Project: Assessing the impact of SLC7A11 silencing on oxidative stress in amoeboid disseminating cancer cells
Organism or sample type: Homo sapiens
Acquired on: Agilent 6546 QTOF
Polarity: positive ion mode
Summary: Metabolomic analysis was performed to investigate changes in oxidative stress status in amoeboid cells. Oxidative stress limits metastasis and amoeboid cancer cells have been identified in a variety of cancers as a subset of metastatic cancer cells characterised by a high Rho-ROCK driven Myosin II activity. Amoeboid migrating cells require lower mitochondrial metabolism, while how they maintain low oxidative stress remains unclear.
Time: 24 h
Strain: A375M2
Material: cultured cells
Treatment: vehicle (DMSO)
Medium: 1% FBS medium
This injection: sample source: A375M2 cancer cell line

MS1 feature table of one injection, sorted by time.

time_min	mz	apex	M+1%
7.07	119.034	6.4e3	-
7.09	204.038	2.9e4	14
7.09	298.095	2.2e4	-
7.09	239.101	1.6e4	13
7.09	155.117	1.4e4	-
7.09	285.104	1.1e4	-
7.09	237.131	8.7e3	-
7.09	366.076	7.3e3	-
7.09	371.227	6.5e3	-
7.09	186.184	6.5e3	-
7.09	672.935	6.5e3	-
7.09	249.144	5.0e3	-
7.11	193.096	2.4e4	14
7.11	211.142	1.8e4	-
7.11	375.198	1.6e4	26
7.11	323.130	7.8e3	-
7.11	377.123	7.0e3	-
7.11	250.136	6.9e3	-
7.12	355.141	3.1e4	21
7.12	220.934	2.7e4	-
7.12	634.984	2.0e4	-
7.12	311.152	1.3e4	24
7.12	496.968	1.3e4	-
7.12	313.222	1.1e4	-
7.12	656.963	8.9e3	-
7.12	725.102	7.8e3	39
7.12	137.070	5.3e3	-
7.12	678.947	5.2e3	-
7.12	401.211	5.1e3	-
7.14	157.096	3.2e4	-
7.14	481.002	1.5e4	-
7.14	200.119	1.4e4	-
7.14	127.062	1.4e4	-
7.14	443.044	1.2e4	37
7.14	396.894	9.1e3	-
7.14	258.107	8.4e3	-
7.14	672.930	6.5e3	-
7.14	549.146	6.0e3	-
7.14	152.055	5.7e3	-
7.14	401.006	5.3e3	-
7.14	483.139	5.1e3	-
7.16	239.032	2.2e4	11
7.16	139.086	2.0e4	-
7.16	256.164	1.7e4	-
7.16	280.089	1.5e4	-
7.16	439.111	1.5e4	23
7.16	703.125	1.3e4	31
7.16	414.995	1.2e4	-
7.16	285.037	1.0e4	-
7.16	527.163	7.2e3	-
7.16	725.107	7.0e3	-
7.16	588.821	6.3e3	-
7.16	741.073	6.1e3	-
7.16	465.033	5.7e3	-
7.16	175.107	5.5e3	-
7.16	483.136	5.4e3	-
7.16	423.134	5.4e3	-
7.16	771.266	5.2e3	-
7.16	253.048	5.2e3	-
7.17	304.148	1.3e4	27
7.17	182.109	6.1e3	-
7.17	370.126	5.4e3	-
7.19	326.130	3.3e4	23
7.19	539.181	7.3e3	42
7.19	219.140	6.0e3	-
7.19	769.066	5.7e3	-
7.21	182.043	1.5e4	-
7.21	305.132	1.5e4	-
7.21	230.057	1.4e4	-
7.21	259.127	7.5e3	-
7.21	551.163	6.9e3	-
7.21	515.013	6.1e3	-
7.21	138.053	5.1e3	-
7.22	142.085	2.7e4	-
7.22	555.157	2.1e4	25
7.22	731.120	1.5e4	32
7.22	493.031	1.4e4	-
7.22	231.132	1.3e4	-
7.22	338.094	1.3e4	-
7.22	131.052	1.2e4	-
7.22	374.912	9.8e3	-
7.22	781.095	8.6e3	29
7.22	455.025	8.4e3	-
7.22	753.097	7.6e3	36
7.22	589.169	6.3e3	-
7.22	797.062	5.9e3	-
7.22	973.024	5.4e3	-
7.22	557.177	5.4e3	-
7.22	168.064	5.2e3	-
7.22	266.111	5.2e3	-
7.22	957.058	5.2e3	-
7.24	285.080	3.4e4	16
7.24	213.122	3.1e4	21
7.24	328.196	2.8e4	18
7.24	277.138	2.6e4	-
7.24	759.115	1.9e4	24
7.24	567.178	1.2e4	33
7.24	535.195	9.0e3	-
7.24	136.038	8.8e3	-
7.24	190.069	8.2e3	-
7.24	511.130	6.9e3	-
7.24	246.205	6.8e3	-
7.24	123.078	5.7e3	-
7.24	727.125	5.6e3	-
7.24	453.279	5.2e3	-
7.26	199.070	2.4e4	-
7.26	273.142	2.3e4	-
7.26	213.085	2.0e4	-
7.26	153.101	1.9e4	-
7.26	281.072	1.7e4	-
7.26	259.091	9.6e3	-
7.26	125.070	9.1e3	-
7.26	174.075	7.9e3	-
7.26	262.163	7.8e3	-
7.26	567.188	7.8e3	-
7.26	122.059	6.3e3	-
7.26	143.088	6.2e3	-
7.26	473.031	6.2e3	-
7.26	124.086	5.6e3	-
7.26	372.869	5.1e3	-
7.27	195.075	2.0e4	-
7.27	169.096	1.9e4	-
7.27	186.074	1.8e4	-
7.27	153.065	1.6e4	-
7.27	186.184	1.0e4	-
7.27	279.069	8.3e3	-
7.27	101.070	6.6e3	-
7.27	473.001	5.5e3	-
7.29	269.106	1.1e4	-
7.31	278.145	1.3e4	-
7.32	656.966	6.5e3	-
7.34	217.117	1.5e4	21
7.34	146.080	7.2e3	-
7.34	507.201	6.8e3	-
7.34	158.044	5.5e3	-
7.34	198.961	5.4e3	-
7.36	291.099	8.0e3	-
7.36	159.064	7.4e3	-
7.37	165.030	2.2e4	-
7.37	109.004	1.5e4	-
7.37	285.020	6.2e3	-
7.37	324.114	5.1e3	-
7.39	313.081	2.7e4	14
7.39	269.055	2.3e4	-
7.39	504.211	1.7e4	-
7.39	127.062	1.3e4	-
7.39	108.044	1.1e4	-
7.39	182.056	1.0e4	-
7.39	410.273	8.6e3	-
7.39	460.983	7.2e3	-
7.39	269.109	7.1e3	-
7.39	197.989	5.1e3	-
7.41	471.038	1.9e4	30
7.41	376.145	1.5e4	34
7.41	249.053	1.3e4	-
7.41	210.103	1.3e4	-
7.41	797.062	1.1e4	-
7.41	296.122	1.1e4	-
7.41	279.072	1.0e4	-
7.41	473.028	9.6e3	-
7.41	535.196	8.8e3	27
7.41	442.238	7.4e3	-
7.41	621.098	7.2e3	-
7.41	186.057	7.0e3	-
7.41	219.006	6.3e3	-
7.41	973.024	6.1e3	-
7.41	557.119	5.5e3	-
7.41	611.148	5.0e3	-
7.42	352.109	2.7e4	19
7.42	759.115	2.5e4	32
7.42	662.978	2.2e4	-
7.42	243.132	1.7e4	-
7.42	567.177	1.6e4	47
7.42	781.092	1.3e4	32
7.42	228.115	1.2e4	-
7.42	589.167	1.1e4	-
7.42	136.038	9.3e3	-
7.42	765.129	7.3e3	-
7.42	265.048	7.2e3	-
7.42	121.990	7.1e3	-
7.42	385.216	6.9e3	-
7.42	605.129	6.6e3	-
7.42	957.052	6.2e3	-
7.42	205.080	5.1e3	-
7.42	1069.161	5.1e3	-
7.44	529.154	2.1e4	27
7.44	508.996	1.8e4	21
7.44	524.963	1.7e4	-
7.44	148.059	1.2e4	-
7.44	684.957	8.3e3	-
7.44	700.925	8.2e3	-
7.44	354.164	6.3e3	-
7.44	333.035	5.5e3	-
7.44	284.122	5.4e3	-
7.44	115.086	5.1e3	-
7.44	194.102	5.1e3	-
7.46	300.153	9.5e3	-
7.46	545.119	7.4e3	-
7.46	721.081	7.1e3	-
7.46	339.051	5.4e3	-
7.46	122.080	5.3e3	-
7.47	153.995	1.3e4	-
7.47	199.142	6.9e3	-
7.47	275.026	5.8e3	-
7.49	624.945	8.6e3	-
7.51	401.200	8.8e3	-
7.51	470.961	5.9e3	-
7.52	218.047	2.3e4	14
7.52	160.075	1.1e4	-
7.52	418.240	1.1e4	-
7.54	126.090	9.3e3	-
7.54	216.194	8.8e3	-
7.54	339.200	8.4e3	-
7.54	111.062	7.3e3	-
7.56	169.132	2.3e4	-
7.56	122.096	1.9e4	-
7.56	198.072	1.4e4	-
7.56	530.978	6.4e3	-
7.56	106.064	6.0e3	-
7.56	127.086	5.3e3	-
7.57	583.152	1.4e4	-
7.57	529.153	1.4e4	-
7.57	293.043	8.7e3	-
7.57	759.114	7.7e3	-
7.57	402.148	6.7e3	-
7.57	172.005	5.7e3	-
7.57	225.121	5.5e3	-
7.57	781.091	5.3e3	-
7.59	286.174	2.2e4	14
7.59	255.131	9.3e3	-
7.59	200.099	9.3e3	-
7.59	154.085	6.7e3	-
7.59	136.061	6.4e3	-
7.64	236.898	3.0e4	-
7.64	374.903	1.0e4	-
7.64	372.869	6.3e3	-
7.64	292.161	6.1e3	-
7.64	118.946	5.9e3	-
7.66	252.169	1.4e4	-
7.66	180.929	1.3e4	-
7.66	218.888	8.6e3	-
7.66	266.184	8.5e3	-
7.66	495.326	7.7e3	-
7.66	392.299	6.4e3	-
7.67	102.925	2.5e4	-
7.67	448.982	2.2e4	-
7.67	428.284	2.0e4	30
7.67	319.025	1.9e4	11
7.67	430.239	1.0e4	23
7.67	470.963	1.0e4	-
7.67	258.880	7.4e3	-
7.67	303.048	6.9e3	-
7.67	450.808	6.3e3	-
7.69	218.054	1.2e4	-
7.69	328.097	5.6e3	-
7.69	304.885	5.3e3	-
7.71	198.072	2.1e4	14
7.71	497.164	1.0e4	-
7.72	109.942	8.2e3	-
7.72	492.974	7.1e3	-
7.74	196.124	1.8e4	-
7.74	271.211	1.4e4	-
7.74	214.926	1.4e4	-
7.74	153.101	8.9e3	-
7.74	282.891	7.5e3	-
7.74	384.769	7.0e3	51
7.76	418.240	2.5e4	28
7.76	477.007	1.1e4	-
7.76	117.930	1.1e4	-
7.76	434.843	9.9e3	-
7.76	252.132	6.2e3	-
7.77	116.940	2.5e4	-
7.77	428.826	2.4e4	-
7.77	136.930	7.5e3	-
7.77	414.838	5.7e3	-
7.77	210.123	5.6e3	-
7.77	429.206	5.4e3	-
7.79	196.916	1.0e4	-
7.81	588.823	5.9e3	-
7.82	169.132	2.3e4	-
7.82	167.080	2.2e4	-
7.82	204.032	1.5e4	-
7.82	401.976	1.3e4	-
7.82	279.064	1.1e4	17
7.82	242.915	1.1e4	-
7.82	186.075	9.5e3	-
7.82	630.988	6.6e3	-
7.82	168.064	6.2e3	-
7.82	116.070	5.8e3	-
7.82	250.037	5.1e3	-
7.82	652.967	5.1e3	-
7.82	176.090	5.0e3	-
7.84	149.059	3.3e4	10
7.84	121.090	3.1e4	-
7.84	121.064	2.9e4	14
7.84	142.085	2.8e4	-
7.84	455.026	2.6e4	18
7.84	188.067	2.0e4	-
7.84	503.207	1.6e4	25
7.84	417.941	8.0e3	-
7.84	266.111	8.0e3	-
7.84	234.059	7.9e3	-
7.84	165.030	7.8e3	-
7.84	444.141	7.7e3	-
7.84	117.057	7.3e3	-
7.84	369.110	6.9e3	-
7.84	104.049	6.6e3	-
7.84	364.017	6.5e3	-
7.84	309.091	6.5e3	-
7.84	423.958	6.4e3	-
7.84	336.151	6.0e3	-
7.84	439.048	5.3e3	-
7.86	210.049	1.8e4	14
7.86	298.868	1.4e4	-
7.86	279.071	7.6e3	-
7.86	610.805	5.0e3	-
7.87	465.162	2.8e4	22
7.87	200.090	1.4e4	-
7.87	487.143	1.0e4	-
7.87	345.236	5.6e3	-
7.89	289.685	2.0e4	27
7.89	610.388	9.9e3	37
7.89	456.824	6.3e3	-
7.91	112.111	2.8e4	-
7.91	126.935	1.1e4	-
7.91	449.222	7.7e3	-
7.91	321.226	6.7e3	-
7.91	275.687	6.4e3	-
7.92	217.103	2.8e4	-
7.92	600.343	1.2e4	26
7.92	261.089	9.3e3	-
7.92	101.038	6.7e3	-
7.92	449.220	5.8e3	-
7.92	245.184	5.2e3	-
7.94	107.055	1.7e4	-
7.94	423.141	1.3e4	-
7.94	262.114	5.6e3	-
7.96	483.189	3.2e4	25
7.96	258.072	2.8e4	-
7.96	124.075	2.6e4	-
7.96	456.007	2.6e4	15
7.96	471.973	1.5e4	18
7.96	609.988	1.4e4	-
7.96	653.134	1.3e4	-
7.96	440.040	1.1e4	-
7.96	631.968	1.0e4	-
7.96	477.989	9.1e3	-
7.96	675.114	8.7e3	38
7.96	116.033	8.0e3	-
7.96	200.058	7.9e3	-
7.96	160.096	7.8e3	-
7.96	505.171	7.8e3	-
7.96	691.082	7.6e3	-
7.96	499.153	6.9e3	-
7.96	653.951	6.9e3	-
7.96	150.021	6.8e3	-
7.96	453.279	6.8e3	-
7.96	521.305	6.8e3	-
7.96	156.100	6.2e3	-
7.96	407.163	6.1e3	-
7.96	420.037	5.8e3	-
7.96	245.106	5.7e3	-
7.96	137.985	5.4e3	-
7.96	615.996	5.3e3	-
7.96	113.059	5.0e3	-
7.97	441.329	3.4e4	22
7.97	128.001	2.0e4	-
7.97	418.049	1.4e4	29
7.97	242.083	1.1e4	-
7.97	647.936	7.4e3	-
7.97	341.910	6.7e3	-
7.97	462.023	6.7e3	-
7.97	362.213	5.6e3	-
7.97	111.011	5.5e3	-
7.97	549.145	5.4e3	-
7.97	153.051	5.3e3	-
7.97	256.152	5.2e3	-
7.99	174.148	1.1e4	-
7.99	140.949	9.7e3	-
7.99	299.059	6.7e3	-
7.99	469.005	6.2e3	-
7.99	410.273	5.5e3	-
7.99	418.060	5.5e3	-
8.01	360.137	9.1e3	-
8.01	357.974	6.5e3	-
8.01	246.132	5.8e3	-
8.01	277.091	5.6e3	-
8.03	255.188	2.7e4	-
8.03	768.532	2.7e4	45
8.03	328.269	1.9e4	26
8.03	129.138	1.6e4	-
8.03	182.104	1.2e4	-
8.03	353.216	1.2e4	-
8.03	385.271	1.0e4	27
8.03	465.125	9.6e3	-
8.03	326.050	5.9e3	-
8.03	231.082	5.8e3	-
8.04	211.143	3.3e4	-
8.04	477.099	1.7e4	-
8.04	669.026	1.2e4	-
